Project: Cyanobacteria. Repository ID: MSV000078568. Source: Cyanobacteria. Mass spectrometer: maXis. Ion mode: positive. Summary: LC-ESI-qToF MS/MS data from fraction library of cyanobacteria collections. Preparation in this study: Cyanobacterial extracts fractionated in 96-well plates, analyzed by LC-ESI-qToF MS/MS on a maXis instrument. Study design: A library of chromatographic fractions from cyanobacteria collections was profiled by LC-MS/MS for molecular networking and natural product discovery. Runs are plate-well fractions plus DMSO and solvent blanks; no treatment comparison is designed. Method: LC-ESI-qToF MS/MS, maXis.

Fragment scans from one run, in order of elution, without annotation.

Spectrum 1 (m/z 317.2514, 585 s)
{"x": [118.069,128.144,129.146,145.137,156.136,258.192,297.121,315.108,315.141,315.220], "rel": [427,999,381,343,336,351,328,732,770,511]}

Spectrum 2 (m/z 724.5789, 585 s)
{"x": [236.152,414.261,446.351,514.376,706.556,707.558,708.578,709.577,722.555,724.569], "rel": [57,55,120,63,200,75,168,57,69,999]}

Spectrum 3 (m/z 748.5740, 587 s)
{"x": [184.073,313.272,709.380,710.384,711.376,712.380,732.575,734.592,746.553,748.568], "rel": [107,108,999,504,420,151,182,118,166,234]}

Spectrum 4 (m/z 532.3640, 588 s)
{"x": [254.141,395.227,521.364,521.868,522.364,529.317,529.808,529.883,530.381,532.357], "rel": [16,41,53,55,35,21,15,63,52,999]}

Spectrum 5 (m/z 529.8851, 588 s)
{"x": [144.072,177.111,210.115,329.253,421.239,521.867,521.974,527.387,528.332,529.882], "rel": [359,574,480,381,375,607,342,419,419,999]}

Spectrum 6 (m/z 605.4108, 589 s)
{"x": [200.957,279.886,290.194,323.150,429.673,504.433,570.363,570.889,603.470,605.405], "rel": [107,105,95,97,97,113,99,201,140,999]}

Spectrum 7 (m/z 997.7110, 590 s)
{"x": [118.098,134.094,226.954,271.076,544.368,651.542,993.763,994.766,995.665,997.700], "rel": [40,65,100,39,33,33,41,43,35,999]}

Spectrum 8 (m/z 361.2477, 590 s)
{"x": [104.967,122.985,158.963,176.968,191.061,236.150,305.153,327.195,359.130,359.216], "rel": [663,405,870,584,405,425,564,593,999,485]}

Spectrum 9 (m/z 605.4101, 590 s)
{"x": [104.108,173.079,277.216,364.926,467.286,478.274,505.273,597.345,603.401,605.405], "rel": [105,103,111,101,109,105,97,109,180,999]}

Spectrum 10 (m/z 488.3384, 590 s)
{"x": [127.040,132.071,155.095,166.089,351.342,402.769,477.336,477.842,486.285,488.333], "rel": [53,55,51,46,48,49,48,63,49,999]}

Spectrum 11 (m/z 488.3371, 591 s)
{"x": [177.114,351.200,351.702,352.213,477.340,477.842,478.342,485.290,486.356,488.331], "rel": [15,19,21,13,18,20,17,16,17,999]}

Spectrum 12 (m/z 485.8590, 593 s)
{"x": [144.071,166.087,341.338,351.198,351.704,477.341,477.842,481.737,483.315,485.853], "rel": [291,596,288,687,335,999,481,329,339,572]}

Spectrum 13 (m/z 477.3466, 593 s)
{"x": [144.081,179.020,188.107,232.128,254.138,351.207,441.754,464.271,475.319,477.353], "rel": [710,674,771,662,734,807,722,710,999,698]}

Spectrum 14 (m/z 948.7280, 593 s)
{"x": [133.089,177.117,178.121,221.134,222.095,226.949,313.199,336.943,902.273,948.727], "rel": [249,239,215,174,201,477,191,191,181,999]}

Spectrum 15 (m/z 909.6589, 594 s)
{"x": [184.073,226.951,239.084,362.921,562.227,634.873,905.703,906.571,906.666,909.650], "rel": [54,27,27,35,26,35,41,27,38,999]}

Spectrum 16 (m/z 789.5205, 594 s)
{"x": [184.074,379.207,497.311,622.467,664.474,704.510,756.562,774.565,787.496,789.511], "rel": [570,118,418,128,123,176,116,131,252,999]}

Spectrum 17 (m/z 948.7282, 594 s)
{"x": [133.081,146.980,275.248,276.047,305.965,432.219,589.252,624.379,945.706,948.720], "rel": [650,447,439,422,463,447,398,406,552,999]}

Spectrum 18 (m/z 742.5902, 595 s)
{"x": [125.091,184.072,236.149,498.377,500.355,514.374,528.383,708.573,724.568,742.582], "rel": [162,189,381,176,151,334,159,176,192,999]}

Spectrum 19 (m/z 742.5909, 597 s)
{"x": [184.072,236.149,446.348,474.379,708.577,709.586,724.569,725.570,740.601,742.582], "rel": [106,108,95,138,107,116,161,146,121,999]}

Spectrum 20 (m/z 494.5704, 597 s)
{"x": [138.052,164.110,184.075,220.934,227.175,242.286,489.819,492.307,492.546,494.566], "rel": [36,43,43,41,41,62,38,50,57,999]}

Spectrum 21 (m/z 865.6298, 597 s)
{"x": [129.991,184.074,613.489,683.501,850.601,862.676,863.470,863.528,863.585,865.619], "rel": [51,257,50,55,55,46,55,73,80,999]}

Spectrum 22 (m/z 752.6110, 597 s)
{"x": [184.069,236.148,709.382,710.381,711.379,712.380,732.577,734.589,735.591,750.585], "rel": [153,210,999,844,940,220,264,355,170,331]}

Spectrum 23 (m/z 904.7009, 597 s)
{"x": [177.034,184.075,226.952,566.884,630.377,634.873,770.531,770.855,901.653,904.704], "rel": [329,664,999,358,312,306,329,318,352,699]}

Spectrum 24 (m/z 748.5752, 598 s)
{"x": [184.072,709.379,710.383,711.379,712.379,732.578,734.595,735.594,746.551,748.569], "rel": [168,999,241,333,90,200,189,89,91,176]}

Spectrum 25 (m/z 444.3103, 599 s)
{"x": [133.088,306.884,323.683,396.748,412.820,433.821,441.253,441.294,441.784,442.324], "rel": [626,640,759,613,746,693,800,999,933,613]}

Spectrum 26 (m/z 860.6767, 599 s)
{"x": [163.041,184.073,226.949,466.526,592.437,649.500,650.942,789.552,790.598,860.667], "rel": [226,999,425,218,287,207,218,356,295,808]}

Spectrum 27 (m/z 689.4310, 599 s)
{"x": [49.039,264.270,321.164,415.355,461.214,586.836,670.510,686.583,687.282,687.480], "rel": [479,641,999,455,503,528,812,755,650,471]}

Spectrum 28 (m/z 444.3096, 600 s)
{"x": [243.946,306.897,343.259,399.235,406.199,413.993,441.270,441.763,442.259,442.304], "rel": [598,837,521,471,380,443,999,605,584,605]}

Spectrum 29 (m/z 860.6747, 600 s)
{"x": [141.165,163.113,184.073,185.074,252.882,320.867,578.821,679.509,857.598,860.672], "rel": [159,178,999,198,161,212,170,192,198,461]}

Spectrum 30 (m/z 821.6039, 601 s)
{"x": [184.073,226.950,817.527,817.620,818.518,818.613,819.501,819.542,819.619,821.595], "rel": [157,41,57,45,37,102,39,52,74,999]}

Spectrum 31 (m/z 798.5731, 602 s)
{"x": [184.072,226.949,613.474,780.569,784.599,794.604,795.485,796.555,796.620,798.582], "rel": [999,190,212,161,170,188,184,239,217,376]}

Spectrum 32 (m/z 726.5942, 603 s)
{"x": [236.149,446.346,447.343,470.344,474.373,498.379,708.576,709.578,724.566,726.585], "rel": [385,334,167,271,223,279,999,573,567,739]}

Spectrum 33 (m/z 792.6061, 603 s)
{"x": [184.072,236.148,514.360,528.385,664.474,706.521,774.580,788.565,790.563,792.596], "rel": [756,217,155,293,232,175,157,178,442,999]}

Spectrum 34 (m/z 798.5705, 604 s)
{"x": [184.073,185.078,189.015,226.950,301.139,413.265,414.268,795.485,795.634,798.573], "rel": [102,22,22,22,135,999,79,22,25,39]}

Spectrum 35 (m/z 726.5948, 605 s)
{"x": [236.146,413.268,446.345,470.347,474.377,514.370,708.578,709.581,724.573,726.589], "rel": [357,157,434,350,301,237,999,575,360,905]}

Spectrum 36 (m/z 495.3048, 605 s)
{"x": [226.951,267.960,283.182,413.268,414.258,429.241,435.730,492.555,493.416,495.300], "rel": [66,23,26,59,30,37,24,30,33,999]}

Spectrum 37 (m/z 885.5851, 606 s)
{"x": [184.073,413.267,414.269,415.271,494.565,495.301,495.569,496.305,497.304,885.578], "rel": [51,305,135,55,134,999,71,342,48,75]}

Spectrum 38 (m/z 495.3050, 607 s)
{"x": [226.951,232.052,258.234,270.313,277.209,413.268,414.272,492.554,493.350,495.299], "rel": [204,67,67,130,73,108,143,80,73,999]}

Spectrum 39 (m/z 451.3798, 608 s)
{"x": [151.112,171.001,339.344,398.181,413.265,414.268,448.338,449.206,449.321,451.374], "rel": [60,57,53,58,999,231,60,67,69,536]}

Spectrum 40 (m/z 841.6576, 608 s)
{"x": [184.073,185.080,226.953,413.263,414.268,415.270,451.374,452.370,771.477,838.541], "rel": [756,139,198,999,330,137,459,153,167,177]}

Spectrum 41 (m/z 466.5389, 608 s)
{"x": [108.927,173.991,203.033,214.250,323.222,463.305,463.774,464.300,464.790,466.533], "rel": [91,73,58,58,62,70,139,62,89,999]}

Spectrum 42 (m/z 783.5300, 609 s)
{"x": [184.070,260.891,301.091,373.117,385.186,497.306,569.328,780.559,781.572,783.521], "rel": [190,218,214,170,188,319,196,241,165,999]}

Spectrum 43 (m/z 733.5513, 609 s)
{"x": [171.056,184.072,220.136,226.953,253.161,729.450,730.480,730.562,731.442,733.543], "rel": [74,145,76,114,74,90,87,90,112,999]}

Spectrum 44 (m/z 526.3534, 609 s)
{"x": [157.975,226.947,295.125,389.716,497.328,518.892,522.586,523.598,524.604,526.348], "rel": [85,90,97,141,104,88,110,141,129,999]}

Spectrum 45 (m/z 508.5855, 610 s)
{"x": [132.983,178.206,252.879,256.300,413.261,438.239,442.311,505.334,506.384,508.581], "rel": [70,70,91,117,97,100,145,93,90,999]}

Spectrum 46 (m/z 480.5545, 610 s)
{"x": [214.110,270.310,291.118,313.295,413.271,414.282,424.327,440.885,478.479,480.550], "rel": [43,46,46,52,116,42,51,47,67,999]}

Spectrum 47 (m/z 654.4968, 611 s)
{"x": [204.043,386.249,407.223,595.482,635.443,637.482,651.629,652.435,652.940,654.493], "rel": [67,68,57,65,63,65,70,74,58,999]}

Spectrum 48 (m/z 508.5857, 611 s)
{"x": [191.108,197.130,270.310,271.323,306.901,413.262,437.236,504.837,505.341,508.579], "rel": [59,55,62,59,51,69,72,56,65,999]}

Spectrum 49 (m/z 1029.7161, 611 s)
{"x": [174.998,213.133,226.939,257.189,431.001,551.234,616.931,879.045,1027.760,1029.707], "rel": [110,91,147,100,93,91,102,108,110,999]}

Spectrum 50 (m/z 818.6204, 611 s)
{"x": [184.073,274.162,650.463,654.493,690.492,691.484,815.513,816.515,816.601,818.609], "rel": [999,268,303,204,358,207,759,236,289,837]}

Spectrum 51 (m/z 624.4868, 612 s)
{"x": [271.086,288.248,307.143,375.229,381.271,398.248,463.246,560.788,622.486,624.479], "rel": [53,51,60,56,55,53,54,58,63,999]}

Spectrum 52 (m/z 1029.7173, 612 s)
{"x": [170.091,171.871,537.263,553.970,575.317,662.259,716.995,1024.740,1025.641,1029.711], "rel": [119,105,92,105,123,111,103,121,102,999]}

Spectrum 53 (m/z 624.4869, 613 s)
{"x": [170.099,420.894,473.692,473.944,578.276,594.930,620.361,621.412,622.896,624.480], "rel": [52,53,57,55,54,55,63,88,61,999]}

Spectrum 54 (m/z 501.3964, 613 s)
{"x": [158.963,226.951,252.882,270.146,363.927,388.855,388.887,499.352,499.360,501.389], "rel": [144,505,97,103,103,129,108,101,133,999]}

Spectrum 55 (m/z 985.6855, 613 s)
{"x": [191.019,217.912,226.951,537.355,565.142,647.474,784.539,981.724,983.680,985.674], "rel": [101,94,201,93,87,128,93,98,147,999]}

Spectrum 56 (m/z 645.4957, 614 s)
{"x": [163.147,211.135,234.054,333.274,603.509,620.589,635.908,642.925,643.447,645.489], "rel": [65,64,76,65,74,65,67,69,131,999]}

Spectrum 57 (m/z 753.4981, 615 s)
{"x": [413.268,709.378,710.382,711.380,712.382,732.577,734.590,750.582,751.584,753.490], "rel": [55,419,297,423,176,58,81,397,164,999]}

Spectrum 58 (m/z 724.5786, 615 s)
{"x": [236.149,237.148,446.349,447.346,474.382,475.394,486.339,487.346,514.382,724.569], "rel": [229,124,117,119,299,128,165,141,134,999]}

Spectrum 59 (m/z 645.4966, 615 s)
{"x": [133.104,285.235,361.202,393.196,396.221,612.407,641.522,643.449,643.945,645.488], "rel": [82,71,74,83,73,97,83,104,73,999]}

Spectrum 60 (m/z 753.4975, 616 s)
{"x": [413.265,709.383,710.383,711.379,712.377,734.588,736.612,750.580,751.575,753.491], "rel": [189,633,579,633,269,148,126,209,190,999]}

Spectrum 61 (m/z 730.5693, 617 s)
{"x": [144.110,226.945,236.144,446.341,460.405,726.581,727.460,728.017,728.459,728.609], "rel": [257,321,272,500,291,291,999,324,362,690]}

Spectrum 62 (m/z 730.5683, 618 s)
{"x": [158.966,184.075,474.378,643.487,710.577,727.458,728.456,728.581,728.616,730.558], "rel": [135,152,119,121,163,522,163,119,179,999]}

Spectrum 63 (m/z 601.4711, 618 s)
{"x": [146.112,153.135,250.073,253.192,376.224,491.319,598.396,599.344,599.429,601.462], "rel": [58,77,59,55,58,53,68,60,72,999]}

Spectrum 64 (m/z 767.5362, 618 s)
{"x": [226.951,236.148,260.147,332.170,474.377,528.389,640.476,748.561,750.582,767.532], "rel": [492,551,466,999,410,559,507,418,633,561]}

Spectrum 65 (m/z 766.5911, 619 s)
{"x": [236.149,260.146,313.275,456.365,474.381,475.388,528.388,734.595,750.585,751.594], "rel": [999,638,632,477,504,465,778,480,890,568]}

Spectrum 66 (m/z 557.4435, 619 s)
{"x": [228.211,229.192,270.978,284.291,329.145,541.501,549.329,553.876,555.373,557.439], "rel": [63,66,77,114,92,84,67,77,92,999]}

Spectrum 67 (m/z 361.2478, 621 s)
{"x": [102.954,104.041,150.096,158.967,226.952,303.294,328.225,329.221,359.142,361.243], "rel": [51,53,51,76,332,65,58,52,87,999]}

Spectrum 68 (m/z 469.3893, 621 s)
{"x": [200.949,268.970,299.190,386.841,427.282,435.348,466.534,467.539,467.803,469.386], "rel": [66,77,67,76,81,67,274,313,73,999]}

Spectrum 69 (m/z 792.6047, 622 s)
{"x": [184.072,274.163,528.388,584.419,626.461,694.520,774.589,778.597,790.575,792.598], "rel": [691,429,314,494,489,232,229,279,300,999]}

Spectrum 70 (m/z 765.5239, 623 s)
{"x": [236.149,332.168,456.365,474.379,496.371,512.358,528.388,640.478,750.590,765.514], "rel": [825,332,632,701,393,425,349,595,945,999]}

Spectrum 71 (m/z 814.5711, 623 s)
{"x": [184.072,226.952,413.330,610.432,797.565,798.569,810.592,811.461,812.553,814.560], "rel": [999,158,138,221,142,136,177,158,307,412]}

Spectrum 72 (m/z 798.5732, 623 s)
{"x": [184.073,627.458,694.526,695.515,780.551,794.612,795.505,795.609,796.627,798.573], "rel": [999,164,215,146,185,208,153,197,475,241]}

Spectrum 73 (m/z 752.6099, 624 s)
{"x": [474.379,496.366,709.380,710.381,711.379,712.382,734.591,735.589,736.608,750.587], "rel": [322,223,999,580,677,230,677,348,424,347]}

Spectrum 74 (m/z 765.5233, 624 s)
{"x": [236.148,456.374,474.378,512.354,528.384,547.359,640.480,734.598,750.588,765.516], "rel": [410,284,641,277,264,286,491,235,579,999]}

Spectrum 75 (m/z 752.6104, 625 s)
{"x": [474.379,709.378,710.384,711.378,712.382,734.590,735.597,736.611,750.583,752.600], "rel": [448,999,549,821,339,625,467,564,600,848]}

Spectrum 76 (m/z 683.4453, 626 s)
{"x": [95.083,211.202,435.210,666.598,667.602,679.465,680.536,681.418,681.539,683.436], "rel": [110,111,110,238,192,152,230,154,150,999]}

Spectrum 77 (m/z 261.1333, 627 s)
{"x": [145.019,187.057,191.069,219.094,231.076,231.128,242.102,258.271,259.288,261.129], "rel": [19,35,20,20,19,20,21,20,23,999]}

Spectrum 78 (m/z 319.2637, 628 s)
{"x": [151.153,184.886,205.120,211.089,239.157,251.198,252.874,275.234,317.120,319.260], "rel": [53,81,59,55,60,62,110,54,135,999]}

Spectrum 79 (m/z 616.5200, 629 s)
{"x": [114.053,197.189,294.241,312.251,598.509,599.518,613.342,614.349,614.433,616.515], "rel": [172,113,119,290,282,144,253,232,115,999]}

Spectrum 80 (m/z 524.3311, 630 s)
{"x": [184.883,206.159,270.309,320.862,458.364,466.121,484.851,522.597,522.808,524.325], "rel": [57,34,34,46,37,34,36,293,35,999]}

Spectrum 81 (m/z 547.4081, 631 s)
{"x": [334.160,390.218,391.220,446.284,481.278,502.343,503.347,545.331,545.379,545.415], "rel": [369,999,374,151,94,955,242,100,94,111]}

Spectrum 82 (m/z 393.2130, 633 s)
{"x": [104.971,157.044,158.967,178.964,211.141,345.302,351.144,390.273,391.242,393.211], "rel": [89,71,76,84,71,73,75,109,73,999]}

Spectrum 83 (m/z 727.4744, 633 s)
{"x": [226.950,470.357,472.368,486.351,592.817,639.450,708.583,710.596,724.566,725.468], "rel": [387,392,382,362,480,377,538,627,538,999]}

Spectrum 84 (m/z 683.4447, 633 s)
{"x": [218.206,237.225,272.113,288.173,666.597,667.599,680.545,681.435,681.542,683.439], "rel": [114,129,118,110,589,232,137,129,135,999]}

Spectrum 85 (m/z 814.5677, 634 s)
{"x": [148.999,166.063,184.072,226.949,304.088,447.364,755.490,811.513,812.508,814.566], "rel": [145,132,999,136,155,147,134,130,141,362]}

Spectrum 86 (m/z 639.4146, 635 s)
{"x": [158.962,176.127,214.119,358.224,362.920,534.517,569.316,621.680,635.858,639.413], "rel": [120,108,149,103,165,114,136,240,105,999]}

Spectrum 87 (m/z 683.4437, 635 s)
{"x": [218.153,226.941,369.264,407.230,666.604,667.614,668.619,681.476,681.528,683.436], "rel": [132,180,144,200,258,262,202,184,240,999]}

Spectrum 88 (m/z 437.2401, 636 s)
{"x": [154.085,162.107,171.011,228.040,232.164,253.877,298.859,434.343,435.345,437.236], "rel": [90,108,121,94,90,162,104,117,121,999]}

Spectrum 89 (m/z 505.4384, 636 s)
{"x": [157.136,184.890,376.276,388.840,437.225,437.251,441.298,503.354,503.397,505.436], "rel": [359,427,505,432,438,618,993,354,488,999]}

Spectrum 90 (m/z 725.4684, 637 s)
{"x": [200.946,391.246,597.368,639.387,639.455,679.417,680.418,708.449,723.447,725.460], "rel": [145,301,231,227,152,306,216,209,158,999]}

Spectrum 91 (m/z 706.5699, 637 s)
{"x": [144.107,158.965,226.951,294.938,430.914,473.368,494.340,495.259,703.466,704.543], "rel": [593,581,999,649,762,431,418,431,574,543]}

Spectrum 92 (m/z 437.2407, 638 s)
{"x": [184.886,196.909,229.965,239.141,315.153,320.864,388.777,425.755,431.793,435.350], "rel": [717,788,717,661,914,633,633,647,732,999]}

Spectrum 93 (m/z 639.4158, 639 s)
{"x": [347.201,349.173,357.324,362.193,473.328,475.300,569.315,592.838,636.429,637.412], "rel": [569,557,569,639,569,685,999,569,697,824]}

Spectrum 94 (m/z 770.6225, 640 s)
{"x": [184.071,226.952,430.916,441.296,640.478,641.475,767.476,767.506,768.589,770.613], "rel": [284,580,336,275,999,473,238,273,279,873]}

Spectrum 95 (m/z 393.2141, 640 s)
{"x": [151.146,184.885,211.137,226.949,363.321,364.326,390.281,391.326,391.354,393.209], "rel": [75,75,81,79,175,111,119,78,94,999]}

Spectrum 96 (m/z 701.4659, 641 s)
{"x": [158.963,226.946,362.921,430.911,669.441,683.451,699.446,699.526,699.621,701.458], "rel": [227,422,179,315,165,282,202,146,112,999]}

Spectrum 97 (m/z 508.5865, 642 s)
{"x": [195.162,305.296,404.720,438.234,441.299,442.297,462.355,503.538,506.344,506.385], "rel": [153,179,176,212,999,364,185,159,159,179]}

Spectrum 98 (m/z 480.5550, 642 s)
{"x": [171.008,216.976,242.279,243.293,245.252,270.320,441.298,442.299,478.473,480.549], "rel": [52,52,61,64,53,57,999,325,65,851]}

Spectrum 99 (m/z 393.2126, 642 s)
{"x": [93.096,137.129,138.014,149.023,158.962,184.991,264.229,373.265,390.275,393.208], "rel": [55,57,49,58,55,62,50,63,102,999]}

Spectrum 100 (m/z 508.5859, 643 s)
{"x": [270.318,311.031,356.199,441.300,442.303,443.298,470.916,505.396,506.327,508.582], "rel": [65,46,46,413,154,47,49,60,50,999]}

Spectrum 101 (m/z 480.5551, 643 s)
{"x": [122.098,170.115,183.069,315.150,441.298,442.300,443.302,478.374,478.474,480.550], "rel": [38,32,32,38,999,332,64,39,43,713]}

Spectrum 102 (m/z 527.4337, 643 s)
{"x": [140.054,151.105,226.947,320.859,335.757,456.824,524.607,525.291,525.360,527.427], "rel": [62,55,65,57,61,53,107,356,84,999]}

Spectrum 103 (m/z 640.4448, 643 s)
{"x": [121.101,202.167,287.145,301.729,637.405,637.914,638.402,638.498,638.900,640.440], "rel": [149,141,164,217,426,398,152,395,158,999]}

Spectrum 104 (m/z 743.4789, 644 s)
{"x": [158.959,321.166,359.211,380.310,640.505,725.610,740.615,741.490,741.613,743.468], "rel": [126,256,132,162,126,130,169,169,299,999]}

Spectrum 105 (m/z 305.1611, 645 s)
{"x": [221.986,254.238,290.134,303.104,303.141], "rel": [456,555,493,543,999]}

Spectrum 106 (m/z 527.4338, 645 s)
{"x": [108.077,167.088,184.888,188.104,226.955,389.856,524.605,525.287,525.393,527.431], "rel": [82,80,125,75,97,78,112,591,84,999]}

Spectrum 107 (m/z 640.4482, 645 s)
{"x": [228.028,419.752,467.374,607.888,620.550,637.411,637.916,638.421,638.497,640.441], "rel": [164,74,80,84,76,116,166,177,430,999]}

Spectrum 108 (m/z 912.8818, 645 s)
{"x": [200.949,226.959,428.256,494.567,495.567,496.586,506.313,642.289,663.501,778.297], "rel": [51,59,49,999,375,85,45,59,52,45]}

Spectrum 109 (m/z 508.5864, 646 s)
{"x": [142.936,306.893,438.238,441.297,442.298,443.294,505.322,505.390,506.349,508.581], "rel": [35,26,42,368,126,32,36,27,47,999]}

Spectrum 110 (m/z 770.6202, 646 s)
{"x": [226.949,362.923,498.895,514.371,640.482,752.589,753.608,768.513,768.626,770.614], "rel": [510,165,161,332,447,239,171,199,368,999]}

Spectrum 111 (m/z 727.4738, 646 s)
{"x": [251.081,474.374,560.337,599.343,600.362,659.362,685.433,712.493,724.567,725.456], "rel": [691,569,626,719,999,663,775,626,840,971]}

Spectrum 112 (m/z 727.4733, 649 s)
{"x": [449.243,524.832,685.438,686.439,711.461,723.528,724.594,725.458,725.567,727.464], "rel": [107,110,173,236,110,121,109,240,147,999]}

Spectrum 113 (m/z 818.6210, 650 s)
{"x": [184.072,489.317,503.345,559.416,576.386,587.420,629.445,630.432,815.524,816.529], "rel": [999,683,272,361,461,264,352,336,536,377]}

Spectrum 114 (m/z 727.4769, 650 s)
{"x": [216.920,294.947,391.239,446.346,470.384,658.384,685.435,686.441,709.463,725.458], "rel": [730,739,999,791,643,704,904,626,652,852]}

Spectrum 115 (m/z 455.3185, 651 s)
{"x": [210.084,252.891,357.712,384.199,389.330,440.207,452.398,452.796,453.442,453.531], "rel": [980,925,832,832,888,851,888,999,851,906]}

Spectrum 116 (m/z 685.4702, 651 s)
{"x": [211.207,391.246,437.144,556.301,668.443,682.484,682.592,683.432,683.596,685.466], "rel": [102,163,102,122,131,126,237,999,237,843]}

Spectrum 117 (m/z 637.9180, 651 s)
{"x": [158.963,200.974,226.949,354.696,362.924,430.908,479.811,569.315,629.451,635.433], "rel": [493,275,999,257,613,262,257,306,257,466]}

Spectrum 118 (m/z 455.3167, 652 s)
{"x": [289.090,413.258,430.354,452.309,452.365,453.223,453.316,453.348,453.791,455.313], "rel": [55,64,57,52,66,58,93,67,95,999]}
